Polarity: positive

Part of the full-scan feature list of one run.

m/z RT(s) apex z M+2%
644.613 988 4.9e1 - -
182.191 988 4.7e1 - -
521.484 988 3.1e1 - -
542.574 988 2.1e1 - -
518.467 988 2.1e1 - -
493.454 988 2.0e1 - -
588.559 989 5.6e1 - -
406.344 989 4.8e1 - -
600.550 989 4.6e1 - -
659.632 989 3.8e1 - -
525.525 989 3.2e1 - -
671.634 989 3.1e1 - -
528.446 989 2.0e1 - -
440.369 989 2.0e1 - -
764.541 989 1.9e1 - -
662.660 989 5.8e1 - -
609.617 989 5.4e1 - -
565.565 989 5.4e1 - -
649.643 989 4.1e1 - -
539.532 989 3.3e1 - -
103.960 989 3.0e1 - -
584.623 989 2.8e1 - -
717.709 989 2.5e1 - -
496.498 989 2.4e1 - -
341.278 989 1.9e1 - -
760.727 989 1.6e1 - -
650.656 990 5.4e1 - -
510.500 990 4.2e1 - -
563.528 990 4.2e1 - -
589.553 990 4.1e1 - -
688.681 990 3.7e1 - -
634.626 990 7.0e1 - -
630.600 990 5.6e1 - -
674.660 990 5.4e1 - -
538.536 990 5.3e1 - -
524.530 990 4.5e1 - -
112.020 990 4.3e1 - -
670.647 990 4.0e1 - -
617.577 990 3.9e1 - -
385.307 990 3.2e1 - -
506.475 990 2.2e1 - -
728.697 990 2.0e1 - -
507.480 990 1.9e1 - -
638.658 991 6.6e1 - -
593.580 991 5.5e1 - -
548.531 991 5.5e1 - -
705.539 991 3.6e1 - -
599.539 991 3.3e1 - -
487.380 991 2.1e1 - -
627.623 991 2.0e1 - -
170.101 991 1.5e1 - -
338.347 991 6.2e1 - -
664.661 991 5.2e1 - -
591.574 991 5.0e1 - -
704.713 991 3.7e1 - -
611.193 991 3.3e1 - -
638.231 991 1.6e1 - -
552.563 992 6.4e1 - -
616.597 992 5.1e1 - -
577.554 992 4.4e1 - -
553.549 992 3.7e1 - -
684.640 992 3.2e1 - -
611.637 992 2.6e1 - -
102.087 992 2.1e1 - -
380.347 992 1.7e1 - -
552.554 992 7.2e1 - -
596.620 992 6.0e1 - -
562.540 992 5.5e1 - -
532.482 992 3.5e1 - -
336.323 992 1.9e1 - -
707.755 992 1.3e1 - -
620.618 993 7.2e1 - -
551.535 993 5.1e1 - -
508.496 993 4.7e1 - -
565.550 993 4.3e1 - -
661.643 993 4.0e1 - -
523.508 993 2.9e1 - -
103.958 993 2.8e1 - -
470.471 993 1.7e1 - -
250.185 993 1.6e1 - -
610.634 993 6.9e1 - -
576.563 993 6.3e1 - -
628.578 993 4.3e1 - -
535.502 993 4.1e1 - -
686.650 993 4.1e1 - -
601.540 993 4.1e1 - -
706.726 993 3.5e1 - -
729.692 993 2.2e1 - -
757.692 993 1.4e1 - -
548.522 994 5.3e1 - -
678.679 994 4.8e1 - -
575.544 994 3.7e1 - -
704.698 994 3.4e1 - -
597.619 994 3.2e1 - -
665.667 994 3.1e1 - -
544.482 994 2.2e1 - -
407.341 994 1.9e1 - -
610.195 994 6.0e1 - -
582.608 994 5.7e1 - -
651.675 994 4.9e1 - -
664.683 994 4.7e1 - -
649.653 994 4.3e1 - -
512.538 994 3.0e1 - -
598.634 994 2.7e1 - -
697.647 994 1.9e1 - -
585.523 995 3.1e1 - -
539.541 995 3.1e1 - -
661.651 995 2.9e1 - -
542.565 995 2.6e1 - -
604.591 996 7.0e1 - -
576.557 996 6.2e1 - -
621.617 996 5.9e1 - -
633.620 996 5.3e1 - -
690.692 996 4.7e1 - -
612.543 996 3.9e1 - -
561.517 996 3.3e1 - -
611.202 996 3.2e1 - -
671.625 996 2.9e1 - -
738.693 996 2.4e1 - -
763.540 996 1.8e1 - -
495.469 996 1.7e1 - -
490.438 996 1.2e1 - -
676.666 996 5.0e1 - -
524.518 996 4.6e1 - -
674.669 996 4.6e1 - -
619.591 996 4.6e1 - -
560.524 996 3.6e1 - -
684.639 996 3.3e1 - -
587.534 996 3.0e1 - -
569.594 996 2.7e1 - -
726.680 996 2.4e1 - -
764.531 996 2.1e1 - -
484.494 996 1.7e1 - -
702.537 996 1.7e1 - -
129.990 996 1.3e1 - -
566.566 997 7.2e1 - -
650.659 997 7.0e1 - -
694.697 997 3.7e1 - -
716.686 997 3.3e1 - -
717.574 997 1.3e1 - -
582.600 997 6.8e1 - -
603.574 997 5.2e1 - -
510.511 997 3.5e1 - -
399.327 997 2.8e1 - -
627.566 997 2.7e1 - -
669.602 997 2.7e1 - -
641.575 997 2.6e1 - -
401.291 997 2.3e1 - -
748.729 997 2.3e1 - -
705.518 997 1.8e1 - -
632.607 998 6.4e1 - -
605.584 998 5.6e1 - -
638.651 998 5.4e1 - -
429.325 998 3.3e1 - -
521.489 998 2.9e1 - -
669.614 998 2.7e1 - -
313.242 998 2.6e1 - -
136.023 998 1.9e1 - -
105.957 998 1.5e1 - -
540.548 999 4.7e1 - -
146.985 999 4.1e1 - -
139.992 999 1.4e1 - -
578.578 999 6.9e1 - -
552.557 999 6.4e1 - -
644.615 999 5.5e1 - -
577.552 999 4.8e1 - -
656.612 999 4.5e1 - -
401.298 999 3.7e1 - -
512.523 999 3.3e1 - -
730.703 999 3.1e1 - -
561.527 999 3.0e1 - -
744.712 999 2.9e1 - -
478.449 999 1.3e1 - -
790.605 999 1.2e1 - -
614.568 1000 3.5e1 - -
438.379 1000 2.1e1 - -
609.619 1000 4.6e1 - -
341.270 1000 1.7e1 - -
606.597 1001 7.2e1 - -
603.564 1001 5.3e1 - -
182.193 1001 4.6e1 - -
565.549 1001 3.8e1 - -
637.638 1001 3.4e1 - -
648.658 1001 5.2e1 - -
676.671 1001 4.5e1 - -
261.153 1001 3.6e1 - -
583.605 1001 3.4e1 - -
443.343 1001 2.3e1 - -
751.534 1001 1.9e1 - -
568.586 1002 6.0e1 - -
524.526 1002 3.9e1 - -
575.533 1002 3.7e1 - -
217.111 1002 2.6e1 - -
385.310 1002 2.5e1 - -
750.538 1002 1.8e1 - -
396.342 1002 1.5e1 - -
477.415 1002 1.4e1 - -
538.536 1002 5.2e1 - -
692.702 1002 4.5e1 - -
549.529 1002 3.6e1 - -
494.471 1002 3.0e1 - -
612.553 1002 2.9e1 - -
698.655 1002 2.8e1 - -
102.088 1002 2.3e1 - -
341.277 1002 1.9e1 - -
514.536 1002 1.8e1 - -
112.016 1002 1.5e1 - -
540.560 1003 5.2e1 - -
728.706 1003 3.0e1 - -
544.493 1003 2.4e1 - -
510.501 1003 4.6e1 - -
670.628 1003 3.5e1 - -
520.495 1003 2.4e1 - -
616.588 1004 4.8e1 - -
645.616 1004 3.9e1 - -
712.683 1004 2.3e1 - -
506.469 1004 2.3e1 - -
136.027 1004 1.8e1 - -
632.619 1004 7.3e1 - -
536.528 1004 5.9e1 - -
595.594 1004 4.8e1 - -
649.644 1004 4.8e1 - -
615.555 1004 4.5e1 - -
617.581 1004 4.4e1 - -
647.631 1004 4.1e1 - -
704.702 1004 4.1e1 - -
250.186 1004 1.3e1 - -
590.570 1005 6.9e1 - -
576.550 1005 6.8e1 - -
672.634 1005 5.7e1 - -
659.624 1005 5.5e1 - -
644.627 1005 5.1e1 - -
688.674 1005 4.8e1 - -
534.507 1005 3.5e1 - -
385.307 1005 2.8e1 - -
484.386 1005 1.4e1 - -
621.417 1005 1.2e1 - -
563.530 1005 4.4e1 - -
549.518 1005 3.6e1 - -
514.548 1005 2.4e1 - -
170.104 1005 1.2e1 - -
618.599 1006 6.8e1 - -
567.566 1006 4.6e1 - -
551.546 1006 4.5e1 - -
537.519 1006 3.9e1 - -
535.498 1006 3.5e1 - -
102.131 1006 3.5e1 - -
509.490 1006 2.6e1 - -
487.382 1006 2.4e1 - -
336.314 1006 1.6e1 - -
339.348 1006 1.6e1 - -
596.613 1006 6.8e1 - -
628.584 1006 4.8e1 - -
579.571 1006 4.7e1 - -
658.630 1006 4.5e1 - -
570.490 1006 3.7e1 - -
547.510 1006 3.6e1 - -
532.493 1006 3.1e1 - -
494.469 1006 2.3e1 - -
273.177 1006 2.3e1 - -
692.689 1007 4.6e1 - -
533.488 1007 3.3e1 - -
519.462 1007 2.4e1 - -
124.089 1007 1.4e1 - -
636.651 1007 6.9e1 - -
660.647 1007 6.1e1 - -
674.656 1007 5.2e1 - -
690.693 1007 4.9e1 - -
556.577 1007 2.9e1 - -
610.630 1008 5.7e1 - -
538.546 1008 5.3e1 - -
575.536 1008 3.6e1 - -
149.029 1008 3.5e1 - -
313.245 1008 3.0e1 - -
720.741 1008 2.8e1 - -
603.570 1008 4.7e1 - -
675.658 1008 3.7e1 - -
385.297 1008 3.1e1 - -
744.745 1008 2.1e1 - -
557.476 1008 1.9e1 - -
581.590 1009 4.6e1 - -
599.539 1009 2.6e1 - -
464.406 1009 1.4e1 - -
502.438 1009 1.4e1 - -
384.349 1009 1.4e1 - -
414.279 1009 5.5e1 - -
652.673 1009 5.4e1 - -
629.574 1009 3.8e1 - -
729.671 1009 2.5e1 - -
408.358 1009 1.7e1 - -
614.563 1010 6.4e1 - -
554.567 1010 5.3e1 - -
540.546 1010 4.8e1 - -
673.626 1010 3.3e1 - -
750.530 1010 2.4e1 - -
504.450 1010 2.3e1 - -
552.552 1010 7.0e1 - -
393.307 1010 5.9e1 - -
536.518 1010 5.8e1 - -
406.340 1010 5.6e1 - -
371.298 1010 3.5e1 - -
559.512 1010 3.4e1 - -
482.463 1010 2.1e1 - -
407.338 1010 2.0e1 - -
670.632 1011 3.9e1 - -
702.685 1011 3.5e1 - -
668.604 1011 2.9e1 - -
519.477 1011 2.8e1 - -
689.697 1011 2.2e1 - -
561.520 1011 3.4e1 - -
512.520 1011 3.4e1 - -
520.485 1011 3.1e1 - -
569.589 1011 3.0e1 - -
341.281 1011 2.7e1 - -
517.433 1011 2.6e1 - -
734.585 1011 1.8e1 - -
538.182 1011 1.7e1 - -
562.541 1012 5.9e1 - -
674.664 1012 5.1e1 - -
643.593 1012 4.5e1 - -
623.638 1012 4.5e1 - -
540.556 1012 4.3e1 - -
536.179 1012 4.2e1 - -
560.526 1012 4.1e1 - -
525.518 1012 3.2e1 - -
724.693 1012 2.9e1 - -
217.110 1012 2.6e1 - -
765.524 1012 1.9e1 - -
538.533 1012 6.3e1 - -
102.132 1012 3.4e1 - -
528.547 1012 2.0e1 - -
702.548 1012 1.7e1 - -
624.651 1013 5.8e1 - -
645.614 1013 4.3e1 - -
688.682 1013 4.3e1 - -
574.543 1013 4.0e1 - -
539.538 1013 3.6e1 - -
429.322 1013 2.8e1 - -
719.716 1013 2.5e1 - -
103.957 1013 2.1e1 - -
648.643 1013 7.0e1 - -
672.635 1013 5.6e1 - -
534.511 1013 5.1e1 - -
508.485 1013 4.2e1 - -
680.689 1013 3.9e1 - -
535.498 1013 3.7e1 - -
693.709 1013 2.8e1 - -
487.373 1013 2.2e1 - -
609.606 1014 6.3e1 - -
589.553 1014 4.9e1 - -
182.196 1014 4.3e1 - -
537.517 1014 3.9e1 - -
587.544 1014 3.6e1 - -
533.477 1014 3.4e1 - -
521.484 1014 3.0e1 - -
630.605 1014 5.9e1 - -
656.613 1014 4.4e1 - -
683.627 1014 3.4e1 - -
129.989 1014 1.6e1 - -
632.622 1015 6.5e1 - -
666.698 1015 4.3e1 - -
357.265 1015 4.0e1 - -
547.509 1015 3.7e1 - -
601.545 1015 3.6e1 - -
687.637 1015 2.8e1 - -
543.459 1015 2.4e1 - -
527.546 1015 1.9e1 - -
719.541 1015 1.7e1 - -
593.579 1015 5.8e1 - -
575.531 1015 4.0e1 - -
669.606 1015 3.3e1 - -
436.368 1015 2.5e1 - -
517.461 1015 1.9e1 - -
762.769 1015 1.5e1 - -
747.643 1015 1.5e1 - -
491.437 1015 1.4e1 - -
525.511 1016 2.9e1 - -
717.678 1016 2.9e1 - -
111.020 1016 1.6e1 - -
582.606 1016 6.8e1 - -
550.546 1016 6.7e1 - -
610.629 1016 6.3e1 - -
647.619 1016 5.1e1 - -
642.605 1016 4.9e1 - -
673.641 1016 3.9e1 - -
714.689 1016 3.6e1 - -
512.514 1016 3.2e1 - -
529.448 1016 2.0e1 - -
754.714 1016 1.9e1 - -
664.667 1017 6.2e1 - -
588.556 1017 5.6e1 - -
678.668 1017 5.5e1 - -
551.536 1017 5.5e1 - -
554.569 1017 5.2e1 - -
579.576 1017 4.9e1 - -
536.524 1017 4.6e1 - -
614.569 1017 4.5e1 - -
595.609 1017 4.5e1 - -
553.559 1017 4.0e1 - -
560.516 1017 3.6e1 - -
